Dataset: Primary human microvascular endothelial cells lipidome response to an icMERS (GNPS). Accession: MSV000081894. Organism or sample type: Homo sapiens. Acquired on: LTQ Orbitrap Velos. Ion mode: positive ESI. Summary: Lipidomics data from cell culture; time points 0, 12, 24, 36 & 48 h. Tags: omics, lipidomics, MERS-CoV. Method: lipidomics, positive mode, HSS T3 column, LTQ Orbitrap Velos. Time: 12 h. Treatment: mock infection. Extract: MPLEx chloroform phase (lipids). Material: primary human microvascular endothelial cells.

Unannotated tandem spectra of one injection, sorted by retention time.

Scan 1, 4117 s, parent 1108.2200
mz <- c(296.3305, 297.3340, 298.3373, 552.6073, 553.6103, 554.6133, 555.6161, 556.6187)
intensity <- c(0.044, 0.065, 0.035, 0.161, 0.639, 1.000, 0.702, 0.202)

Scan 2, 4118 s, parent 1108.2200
mz <- c(553.1387, 553.9086, 554.6198, 555.4288, 556.4281)
intensity <- c(0.306, 0.756, 1.000, 0.578, 0.109)

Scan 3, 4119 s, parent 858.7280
mz <- c(184.0380, 620.5248, 717.7296, 839.9781, 840.9404)
intensity <- c(1.000, 0.033, 0.382, 0.036, 0.107)

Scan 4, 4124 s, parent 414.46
mz <- c(358.4073)
intensity <- c(1.000)

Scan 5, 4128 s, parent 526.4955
mz <- c(525.9808, 526.6462)
intensity <- c(0.180, 1.000)

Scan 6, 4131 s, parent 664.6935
mz <- c(282.2286, 340.3438, 552.3303, 590.7507, 607.1845, 608.3854, 611.6145, 628.8436, 629.6716, 630.7858, 646.6724, 647.6390)
intensity <- c(0.031, 0.047, 0.063, 0.041, 0.063, 0.513, 0.123, 0.078, 1.000, 0.036, 0.306, 0.350)

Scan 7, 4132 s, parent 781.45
mz <- c(339.9936, 389.3885, 390.3027, 392.3045, 393.3296, 407.3829, 613.6578, 640.5259, 722.6559, 723.7432, 724.6415, 725.6182, 734.6729, 735.8483, 744.8735, 745.7488, 746.7216, 752.7946, 753.8324, 762.8007, 763.7639, 764.5014)
intensity <- c(0.219, 0.501, 0.071, 0.147, 0.069, 1.000, 0.041, 0.105, 0.069, 0.129, 0.336, 0.296, 0.057, 0.047, 0.052, 0.086, 0.269, 0.068, 0.048, 0.299, 0.871, 0.387)

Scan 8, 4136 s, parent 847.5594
mz <- c(184.1226, 321.9806, 473.5065, 491.4973, 662.7230, 829.0120, 829.9954, 830.6761)
intensity <- c(0.050, 0.139, 0.647, 1.000, 0.133, 0.074, 0.127, 0.130)

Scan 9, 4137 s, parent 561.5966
mz <- c(123.0992, 137.1223, 151.1279, 165.0882, 179.1297, 193.2412, 207.1844, 267.1673, 281.3410, 306.3258, 323.3455, 351.3934, 365.3835, 379.4101, 407.4279, 421.4443, 449.5052, 463.5054, 477.5185, 491.5932, 505.5678, 543.6121)
intensity <- c(0.103, 0.092, 0.128, 0.123, 0.066, 0.063, 0.077, 0.068, 0.069, 0.131, 0.098, 0.142, 0.122, 0.151, 0.156, 0.163, 0.102, 0.153, 0.129, 0.106, 0.141, 1.000)

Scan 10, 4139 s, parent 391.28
mz <- c(71.1057, 113.1021, 149.0157, 167.0105, 261.0609, 279.1143, 373.4082)
intensity <- c(0.105, 0.315, 1.000, 0.237, 0.157, 0.851, 0.069)

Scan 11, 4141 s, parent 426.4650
mz <- c(338.3774, 339.3852, 340.3928, 356.3881, 382.4402, 426.4658)
intensity <- c(0.860, 0.067, 0.073, 0.656, 0.028, 1.000)

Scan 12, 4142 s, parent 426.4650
mz <- c(339.4174, 340.4216, 356.4284)
intensity <- c(0.919, 0.077, 1.000)
